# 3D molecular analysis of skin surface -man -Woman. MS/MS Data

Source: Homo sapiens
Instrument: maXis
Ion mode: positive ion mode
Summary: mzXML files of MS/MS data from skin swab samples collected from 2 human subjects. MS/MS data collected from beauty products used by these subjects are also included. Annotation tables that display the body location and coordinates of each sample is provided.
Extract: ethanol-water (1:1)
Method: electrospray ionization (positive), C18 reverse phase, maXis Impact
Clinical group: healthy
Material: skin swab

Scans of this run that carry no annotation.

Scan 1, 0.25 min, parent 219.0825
n	m/z (Th)	intensity [%]
1	200.046	100
2	179.990	90
3	108.985	81
4	106.008	74
5	189.108	72
6	189.040	71
7	110.110	67
8	125.008	67
9	189.075	65
10	98.982	64
11	125.050	64
12	110.989	62
13	167.023	62
14	203.003	62
15	171.027	61
16	190.034	59
17	126.002	52
18	101.996	51
19	186.034	51
20	160.020	49
21	178.086	49
22	177.031	43
23	207.979	43
24	200.007	42
25	127.009	41
26	187.151	36
27	109.108	22
28	144.009	22

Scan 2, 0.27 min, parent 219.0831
n	m/z (Th)	intensity [%]
1	104.105	100
2	177.009	61
3	159.991	42
4	165.021	41
5	163.863	40
6	151.068	40
7	203.058	38
8	132.060	37
9	182.025	36
10	131.967	33
11	132.044	33
12	161.024	33
13	194.124	32
14	125.976	31
15	131.004	31
16	174.013	31
17	115.023	29
18	175.036	28
19	96.123	27
20	105.875	27
21	147.115	27
22	155.825	27
23	129.066	26
24	202.120	26
25	133.034	25
26	190.056	25
27	214.024	24
28	217.022	24

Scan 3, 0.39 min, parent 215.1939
n	m/z (Th)	intensity [%]
1	116.068	100
2	134.927	93
3	186.126	90
4	112.075	76
5	173.030	74
6	201.086	65
7	179.103	63
8	148.032	62
9	183.101	62
10	213.138	60
11	171.015	59
12	213.100	57
13	145.081	56
14	198.114	53
15	156.975	51
16	198.958	50
17	124.969	44
18	194.005	40
19	114.052	37
20	196.111	31
21	113.072	22
22	152.021	7

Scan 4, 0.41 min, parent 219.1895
n	m/z (Th)	intensity [%]
1	173.128	100
2	217.157	66
3	135.119	57
4	177.012	50
5	121.063	46
6	174.126	41
7	132.103	40
8	199.062	39
9	217.099	36
10	190.020	35
11	168.077	34
12	96.937	32
13	113.059	32
14	176.120	32
15	169.077	31
16	199.042	31
17	192.798	30
18	202.984	30
19	184.098	27
20	202.114	22
21	184.882	17
22	184.042	10
23	214.261	5

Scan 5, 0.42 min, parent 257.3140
n	m/z (Th)	intensity [%]
1	230.997	100
2	242.145	80
3	239.179	73
4	243.135	73
5	239.016	72
6	255.077	72
7	97.988	70
8	183.920	69
9	197.074	66
10	183.942	61
11	144.956	59
12	131.004	58
13	199.090	56
14	181.078	55
15	97.060	50
16	196.141	44
17	240.033	36
18	238.976	19

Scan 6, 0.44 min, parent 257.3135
n	m/z (Th)	intensity [%]
1	197.072	100
2	241.197	65
3	143.108	64
4	228.181	59
5	240.138	59
6	242.162	59
7	255.064	57
8	216.149	55
9	159.140	54
10	213.917	54
11	215.098	51
12	93.068	47
13	199.096	46
14	225.155	46
15	219.023	42
16	255.227	36
17	195.107	28
18	136.067	23
19	175.026	18

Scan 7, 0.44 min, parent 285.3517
n	m/z (Th)	intensity [%]
1	118.091	100
2	268.131	93
3	222.206	88
4	145.016	85
5	270.194	85
6	163.146	72
7	185.115	71
8	135.995	69
9	204.999	69
10	229.219	69
11	237.214	67
12	104.055	66
13	195.087	64
14	283.113	62
15	275.034	60
16	135.113	59
17	161.116	59
18	177.024	59
19	183.109	59
20	181.160	55
21	283.151	55
22	205.198	52
23	282.960	52
24	204.060	45
25	143.053	40
26	233.052	33
27	267.053	24

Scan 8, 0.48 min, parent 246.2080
n	m/z (Th)	intensity [%]
1	229.112	100
2	141.099	62
3	201.124	59
4	128.985	52
5	118.084	49
6	180.013	48
7	169.101	47
8	132.109	44
9	187.109	40
10	202.123	37
11	227.122	37
12	212.085	36
13	230.118	36
14	133.007	35
15	188.070	34
16	124.072	32
17	220.980	30
18	131.070	29
19	185.040	29
20	134.990	29
21	229.217	28
22	159.059	26
23	211.115	22
24	229.069	22
25	230.955	18
26	202.075	17
27	207.004	11
28	145.091	10

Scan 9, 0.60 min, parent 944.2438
n	m/z (Th)	intensity [%]
1	754.709	100
2	846.913	65
3	405.821	63
4	763.849	63
5	691.577	60
6	423.970	55
7	478.859	55
8	763.228	53
9	639.589	48
10	661.237	48
11	790.805	47
12	798.350	47
13	730.950	45
14	544.994	34
15	395.284	26
16	113.980	24
17	703.929	21

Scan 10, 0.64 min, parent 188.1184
n	m/z (Th)	intensity [%]
1	146.056	100
2	118.065	64
3	145.934	63
4	168.933	61
5	143.074	59
6	130.083	56
7	115.051	54
8	142.072	52
9	141.977	49
10	170.057	47
11	127.053	45
12	147.061	44
13	147.971	44
14	97.972	43
15	142.965	42
16	152.007	41
17	144.074	40
18	128.953	39
19	146.973	39
20	110.981	38
21	137.016	37
22	166.983	37
23	167.995	33
24	171.099	33
25	117.057	25
26	179.986	16
27	155.049	10

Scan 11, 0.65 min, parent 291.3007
n	m/z (Th)	intensity [%]
1	88.926	100
2	188.078	86
3	188.835	84
4	230.837	83
5	121.984	77
6	161.066	73
7	244.138	73
8	262.985	73
9	140.106	72
10	102.093	69
11	160.129	69
12	271.045	69
13	132.109	66
14	155.106	64
15	182.077	62
16	205.027	62
17	101.955	59
18	275.159	58
19	273.216	56
20	274.961	52
21	235.996	50
22	131.009	48
23	251.964	48
24	289.126	47
25	275.123	45
26	142.117	27
27	127.094	25
28	232.021	19

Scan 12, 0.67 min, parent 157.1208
n	m/z (Th)	intensity [%]
1	128.953	100
2	94.049	91
3	110.071	89
4	112.025	75
5	132.077	66
6	139.964	66
7	142.951	66
8	127.109	59

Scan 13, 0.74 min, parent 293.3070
n	m/z (Th)	intensity [%]
1	160.133	100
2	273.159	24
3	291.231	22
4	101.019	21
5	247.204	21
6	96.077	20
7	149.009	19
8	247.101	19
9	160.899	19
10	158.117	18
11	272.942	18
12	210.021	17
13	273.217	17
14	100.073	16
15	124.987	16
16	167.106	16
17	275.215	14
18	276.140	13
19	205.030	12
20	90.044	12
21	161.131	11
22	265.015	11
23	143.122	6
24	206.020	6
25	219.206	6

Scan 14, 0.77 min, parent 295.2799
n	m/z (Th)	intensity [%]
1	293.243	100
2	239.238	41
3	257.247	41
4	160.133	26
5	254.123	21
6	277.127	19
7	142.117	18
8	109.098	17
9	148.963	16
10	151.150	16
11	95.085	15
12	111.117	15
13	142.139	15
14	255.088	15
15	256.906	15
16	195.135	14
17	200.979	14
18	274.925	13
19	225.078	13
20	109.063	12
21	276.141	10
22	257.710	5
23	181.085	4
24	293.296	3
25	285.763	2

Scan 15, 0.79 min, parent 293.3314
n	m/z (Th)	intensity [%]
1	160.133	100
2	267.073	43
3	179.111	37
4	263.890	37
5	273.225	35
6	207.230	31
7	277.118	31
8	124.052	30
9	176.014	30
10	232.953	29
11	234.078	29
12	216.964	27
13	199.934	27
14	189.021	25
15	274.216	25
16	186.994	25
17	231.119	25
18	220.995	24
19	253.143	22
20	134.116	21
21	165.050	19
22	161.137	18
23	140.108	15
24	219.917	13
25	274.928	9

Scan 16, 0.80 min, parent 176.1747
n	m/z (Th)	intensity [%]
1	115.955	100
2	159.967	95
3	159.080	74
4	161.000	72
5	116.973	58
6	130.997	57
7	143.103	51
8	158.008	51
9	145.064	31
10	133.005	14

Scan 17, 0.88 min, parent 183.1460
n	m/z (Th)	intensity [%]
1	141.958	100
2	97.967	58
3	147.053	45
4	125.983	38
5	139.031	38
6	181.067	38
7	131.088	37
8	139.955	35
9	166.973	34
10	126.961	32
11	113.960	31
12	83.928	28
13	139.050	28
14	165.055	28
15	165.093	28
16	140.964	26
17	155.104	26
18	159.972	26
19	176.154	26
20	109.135	26
21	123.041	25
22	157.974	25
23	116.947	22
24	163.163	15

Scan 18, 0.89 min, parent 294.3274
n	m/z (Th)	intensity [%]
1	160.132	100
2	143.976	48
3	103.055	43
4	287.116	40
5	129.936	38
6	210.887	35
7	216.905	35
8	142.119	33
9	255.224	33
10	107.005	31
11	132.109	30
12	230.882	27
13	152.100	27
14	292.727	27
15	76.059	25
16	146.969	25
17	246.004	24
18	274.219	24
19	292.182	24
20	204.987	22
21	257.193	21
22	275.902	14

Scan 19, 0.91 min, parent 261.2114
n	m/z (Th)	intensity [%]
1	252.011	100
2	259.250	81
3	122.061	76
4	215.022	76
5	221.035	76
6	132.102	65
7	177.003	65
8	215.992	63
9	125.056	62
10	112.027	59
11	203.050	57
12	226.942	53
13	166.980	50
14	221.809	47
15	244.135	47
16	243.237	44
17	126.984	28

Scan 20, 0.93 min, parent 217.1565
n	m/z (Th)	intensity [%]
1	146.993	100
2	125.078	96
3	185.077	94
4	130.124	81
5	175.998	79
6	174.989	60
7	155.985	58
8	176.939	58

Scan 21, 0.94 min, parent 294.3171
n	m/z (Th)	intensity [%]
1	160.132	100
2	163.110	23
3	254.913	22
4	213.080	21
5	207.001	20
6	194.182	19
7	182.203	18
8	156.898	16
9	160.092	16
10	231.109	16
11	277.126	16
12	223.034	15
13	281.046	15
14	251.127	4
15	160.158	3

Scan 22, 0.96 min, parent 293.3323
n	m/z (Th)	intensity [%]
1	160.129	100
2	273.219	42
3	274.219	41
4	210.953	36
5	161.131	35
6	243.073	34
7	273.156	34
8	225.078	32
9	160.149	30
10	101.019	27
11	241.067	27
12	189.029	25
13	228.049	25
14	166.092	24
15	142.119	24
16	205.050	24
17	233.153	20
18	163.110	19
19	277.143	19
20	223.043	16
21	247.733	4

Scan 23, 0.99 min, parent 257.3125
n	m/z (Th)	intensity [%]
1	120.132	100
2	243.172	91
3	125.132	89
4	193.050	78
5	125.092	76
6	255.269	76
7	219.268	74
8	185.920	69
9	211.144	69
10	219.212	69
11	237.220	67
12	219.165	65
13	149.094	63
14	238.236	59
15	121.989	48
16	197.074	33
17	111.042	17

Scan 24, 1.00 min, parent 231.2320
n	m/z (Th)	intensity [%]
1	183.113	100
2	229.151	79
3	116.067	73
4	229.114	67
5	132.102	51
6	157.994	48
7	185.159	48
8	162.963	47
9	186.110	45
10	200.928	45
11	228.819	45
12	118.086	44
13	192.984	43
14	186.056	41
15	144.942	39
16	155.072	39
17	144.990	38
18	188.056	38
19	215.124	38
20	229.215	38
21	113.963	37
22	142.963	37
23	143.940	34
24	209.067	34
25	216.179	32
26	208.219	31
27	177.080	30
28	130.963	28

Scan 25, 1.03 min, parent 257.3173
n	m/z (Th)	intensity [%]
1	237.220	100
2	168.976	87
3	221.074	87
4	98.985	83
5	205.084	78
6	255.232	78
7	96.079	69
8	228.924	65
9	140.820	61
10	223.034	61
11	219.209	59
12	239.146	59
13	255.269	59
14	219.017	48

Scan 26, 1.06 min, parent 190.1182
n	m/z (Th)	intensity [%]
1	188.071	100
2	118.067	40
3	149.966	39
4	142.127	27
5	156.032	27
6	146.062	23
7	132.077	23
8	109.042	22
9	148.973	22
10	190.119	22
11	116.057	21
12	150.944	21
13	144.080	20
14	172.984	20
15	147.060	19
16	180.122	19
17	141.049	18
18	114.991	17
19	131.960	17
20	129.048	16
21	168.971	14
22	129.173	13
23	108.942	11
24	143.077	11

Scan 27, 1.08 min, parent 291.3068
n	m/z (Th)	intensity [%]
1	160.132	100
2	289.126	52
3	150.959	45
4	256.058	42
5	161.134	41
6	201.016	39
7	144.100	36
8	245.072	36
9	176.096	35
10	273.090	35
11	210.988	34
12	273.217	34
13	141.913	32
14	251.093	32
15	231.058	32
16	230.904	31
17	268.773	31
18	216.838	29
19	239.226	27
20	129.033	24
21	209.053	22
22	274.216	19
23	159.112	17
24	271.062	11
25	176.175	6

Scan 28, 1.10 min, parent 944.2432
n	m/z (Th)	intensity [%]
1	799.479	100
2	559.686	94
3	554.857	90
4	857.997	78
5	542.974	74
6	840.969	73
7	507.594	69
8	870.116	67
9	935.758	67
10	713.718	65
11	884.260	59
12	792.490	55
13	855.504	55
14	850.262	53
15	944.245	43
16	721.474	41
17	485.763	37
18	712.119	35
19	779.069	31
20	319.226	29
21	750.058	24
22	301.815	12

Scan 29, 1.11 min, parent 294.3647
n	m/z (Th)	intensity [%]
1	160.134	100
2	183.097	70
3	277.117	50
4	143.125	46
5	142.124	43
6	102.087	38
7	278.131	37
8	148.037	34
9	292.233	34
10	161.139	33
11	235.123	33
12	255.265	32
13	255.224	27
14	278.058	27
15	214.978	24
16	275.096	17

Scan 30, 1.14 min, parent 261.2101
n	m/z (Th)	intensity [%]
1	244.123	100
2	198.112	66
3	241.169	47
4	224.043	42
5	130.050	41
6	243.135	38
7	241.011	37
8	139.088	34
9	199.060	34
10	213.071	33
11	146.899	32
12	178.207	32
13	227.014	31
14	96.935	30
15	132.100	30
16	155.069	29
17	172.058	28
18	198.930	27
19	143.048	26
20	259.114	26
21	176.049	25
22	159.087	24
23	173.995	24
24	188.067	24
25	149.050	23
26	229.138	22
27	203.001	21
28	201.049	20

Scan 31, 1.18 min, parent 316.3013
n	m/z (Th)	intensity [%]
1	102.087	100
2	164.973	100
3	217.864	89
4	280.895	76
5	230.864	71
6	283.262	69
7	298.158	64
8	176.886	44
9	125.845	11

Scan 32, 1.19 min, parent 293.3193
n	m/z (Th)	intensity [%]
1	160.131	100
2	161.142	19
3	273.217	18
4	149.014	17
5	183.101	16
6	96.080	15
7	129.148	15
8	238.906	12

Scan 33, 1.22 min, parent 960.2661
n	m/z (Th)	intensity [%]
1	899.968	100
2	782.388	79
3	816.446	77
4	871.125	76
5	847.154	69
6	905.240	68
7	852.433	63
8	635.362	58
9	818.967	58
10	887.001	56
11	794.905	55
12	889.765	53
13	880.890	48
14	957.991	48
15	866.796	42
16	721.880	35
17	767.972	35

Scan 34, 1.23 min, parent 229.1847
n	m/z (Th)	intensity [%]
1	183.111	100
2	190.960	55
3	186.952	42
4	119.089	39
5	118.085	39
6	158.962	32
7	192.122	26
8	124.008	22
9	209.156	22
10	116.068	20
11	147.038	20
12	141.965	20
13	117.072	20
14	128.949	20
15	214.138	20
16	118.103	19
17	181.058	19
18	131.002	19
19	151.051	19
20	185.169	19
21	184.111	18
22	109.098	18
23	211.135	17
24	177.135	17
25	191.175	17
26	115.006	16
27	121.874	16
28	132.099	16

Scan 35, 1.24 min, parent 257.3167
n	m/z (Th)	intensity [%]
1	237.223	100
2	121.993	97
3	112.027	86
4	208.136	84
5	239.145	84
6	193.048	81
7	171.002	71
8	255.074	69
9	255.228	64
10	186.029	62
11	199.169	62
12	125.094	60
13	163.143	60
14	196.993	60
15	198.011	59
16	242.013	55
17	219.014	53
18	197.079	52
19	240.150	50
20	145.124	47
21	223.052	22
22	247.927	21

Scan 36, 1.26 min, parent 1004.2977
n	m/z (Th)	intensity [%]
1	943.994	100
2	844.416	44
3	945.008	40
4	270.946	36
5	384.849	34
6	945.045	33
7	665.956	32
8	571.107	30
9	864.688	29
10	709.269	27
11	344.978	27
12	726.897	27
13	963.293	26
14	778.490	25
15	832.983	25
16	822.238	24
17	655.929	23
18	944.077	23
19	450.039	22
20	239.265	21
21	828.005	21
22	838.402	21
23	836.973	20
24	904.234	20
25	714.509	19
26	475.966	18
27	844.110	18
28	869.076	17

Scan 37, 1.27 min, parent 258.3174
n	m/z (Th)	intensity [%]
1	241.147	100
2	169.067	93
3	111.077	87
4	219.208	87
5	95.084	78
6	132.099	78
7	206.912	78
8	131.105	76
9	215.202	76
10	237.827	47

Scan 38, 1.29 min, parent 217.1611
n	m/z (Th)	intensity [%]
1	113.962	100
2	142.946	96
3	160.102	96
4	174.995	94
5	177.005	76
6	183.809	76
7	140.914	73
8	125.981	65
9	199.129	63

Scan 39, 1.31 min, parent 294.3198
n	m/z (Th)	intensity [%]
1	160.132	100
2	161.135	41
3	279.220	29
4	248.115	28
5	83.902	23
6	136.899	21
7	177.000	21
8	235.091	21
9	253.985	20
10	259.206	20
11	153.162	19
12	183.100	18
13	229.894	17
14	235.162	17
15	233.070	16
16	261.216	14
17	210.964	7
18	212.905	7

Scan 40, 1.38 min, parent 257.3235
n	m/z (Th)	intensity [%]
1	131.004	100
2	162.907	78
3	255.106	78
4	197.986	76
5	195.173	69
6	213.022	66
7	149.075	64
8	160.037	64
9	237.036	63
10	238.036	61
11	97.064	59
12	193.111	59
13	255.154	59
14	197.077	58
15	176.083	54
16	198.944	36
17	221.122	15
18	239.801	8

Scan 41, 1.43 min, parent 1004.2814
n	m/z (Th)	intensity [%]
1	944.001	100
2	745.958	54
3	135.001	53
4	402.416	48
5	339.247	42
6	944.983	38
7	759.947	33
8	794.921	33
9	536.865	32
10	822.524	28
11	325.104	27
12	872.687	27
13	758.746	26
14	934.935	25
15	133.979	24
16	853.635	24
17	891.659	22
18	951.122	22
19	937.973	19
20	955.459	18
21	945.998	17
22	886.603	16
23	535.985	4
24	978.085	4

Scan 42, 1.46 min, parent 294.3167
n	m/z (Th)	intensity [%]
1	160.131	100
2	250.267	19
3	237.180	18
4	119.046	18
5	138.099	18
6	230.909	17
7	94.115	16
8	132.903	15
9	249.974	15
10	123.039	15
11	161.139	15
12	98.108	14
13	252.978	14
14	292.083	14
15	292.206	13
16	251.105	13
17	125.829	11
18	126.081	8
19	126.014	7
20	181.913	4
21	82.034	2

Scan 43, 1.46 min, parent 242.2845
n	m/z (Th)	intensity [%]
1	171.123	100
2	175.993	54
3	223.239	53
4	165.055	48
5	190.943	48
6	240.129	48
7	225.212	47
8	109.042	41
9	172.042	38
10	153.066	37
11	124.971	36
12	181.093	36
13	182.087	36
14	239.047	36
15	199.992	35
16	209.041	35
17	240.091	32

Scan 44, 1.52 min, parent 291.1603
n	m/z (Th)	intensity [%]
1	160.132	100
2	139.041	48
3	123.043	35
4	140.046	32
5	207.058	27
6	273.213	25
7	165.055	24
8	186.023	21
9	225.962	17
10	230.064	17
11	95.967	16
12	273.080	15
13	166.056	15
14	91.049	14
15	247.144	14
16	199.059	14
17	245.065	13
18	163.074	13
19	130.940	13
20	211.046	13
21	231.163	13
22	271.268	12
23	140.108	12
24	148.051	12
25	205.101	12
26	274.225	12
27	182.074	11
28	112.987	10

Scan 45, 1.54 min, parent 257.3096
n	m/z (Th)	intensity [%]
1	136.009	100
2	149.130	91
3	229.210	85
4	143.048	80
5	193.113	78
6	255.121	75
7	103.069	74
8	215.144	74
9	215.200	71
10	164.983	69
11	201.207	68
12	240.144	68
13	139.106	66
14	255.205	66
15	197.110	63
16	131.022	62
17	173.151	62
18	141.089	57
19	125.129	55
20	138.115	55
21	237.146	55
22	194.984	48
23	199.174	48
24	214.112	48
25	237.226	48
26	242.093	46
27	199.953	45
28	209.182	34

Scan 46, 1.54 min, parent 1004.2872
n	m/z (Th)	intensity [%]
1	943.989	100
2	597.503	56
3	944.990	50
4	848.794	48
5	199.073	44
6	815.815	44
7	773.956	41
8	944.097	40
9	863.998	39
10	659.640	36
11	822.781	36
12	946.036	36
13	834.374	35
14	540.163	33
15	786.384	33
16	942.312	32
17	441.883	31
18	946.293	31
19	593.851	30
20	637.063	29
21	490.912	28
22	793.144	26
23	869.382	26
24	804.872	25
25	876.374	25
26	878.818	22
27	963.312	17
28	662.131	11

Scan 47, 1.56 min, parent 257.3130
n	m/z (Th)	intensity [%]
1	219.212	100
2	103.075	96
3	199.099	53
4	204.182	52
5	167.142	48
6	174.155	46
7	137.128	44
8	216.047	44
9	222.919	44
10	140.148	43
11	139.111	42
12	187.170	41
13	143.110	40
14	253.935	40
15	121.096	38
16	239.195	36
17	255.126	36
18	130.090	35
19	215.019	35
20	126.097	33
21	117.087	32
22	153.130	30
23	197.007	30
24	195.096	27
25	255.793	18
26	209.108	16
27	215.042	10

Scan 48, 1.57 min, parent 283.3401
n	m/z (Th)	intensity [%]
1	221.078	100
2	197.060	69
3	223.100	65
4	266.261	65
5	99.078	64
6	157.964	62
7	149.128	60
8	191.180	56
9	193.999	53
10	191.004	52
11	265.252	52
12	134.014	47
13	241.011	47
14	225.108	42
15	137.139	41
16	209.188	41
17	242.964	37
18	281.132	37
19	171.138	36
20	187.075	32
21	243.983	27
22	95.081	14

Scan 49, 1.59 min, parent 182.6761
n	m/z (Th)	intensity [%]
1	181.082	100
2	165.063	62
3	141.957	52
4	159.969	52
5	138.005	50
6	149.118	44
7	180.964	44
8	97.974	43
9	152.034	43
10	146.993	40
11	97.990	39
12	128.978	39
13	143.961	38
14	140.971	37
15	154.964	35
16	121.045	32
17	163.970	32
18	125.058	30
19	140.952	25
20	101.874	23
21	142.124	11

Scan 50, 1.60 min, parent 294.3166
n	m/z (Th)	intensity [%]
1	160.133	100
2	186.931	21
3	164.047	19
4	159.094	18
5	205.090	17
6	216.015	16
7	123.042	15
8	277.120	15
9	130.070	14
10	139.033	12
11	233.931	12
12	199.003	12
13	233.174	12
14	111.042	10
15	205.024	10
16	235.019	10

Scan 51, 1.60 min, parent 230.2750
n	m/z (Th)	intensity [%]
1	210.113	100
2	139.036	98
3	163.871	98
4	151.052	87
5	127.040	85
6	189.952	85
7	128.949	83
8	114.955	81
9	228.214	81
10	84.050	79
11	121.096	79
12	101.941	77
13	138.989	75
14	100.865	71
15	190.960	71
16	213.112	63
17	217.274	62
18	213.153	60
19	159.014	52
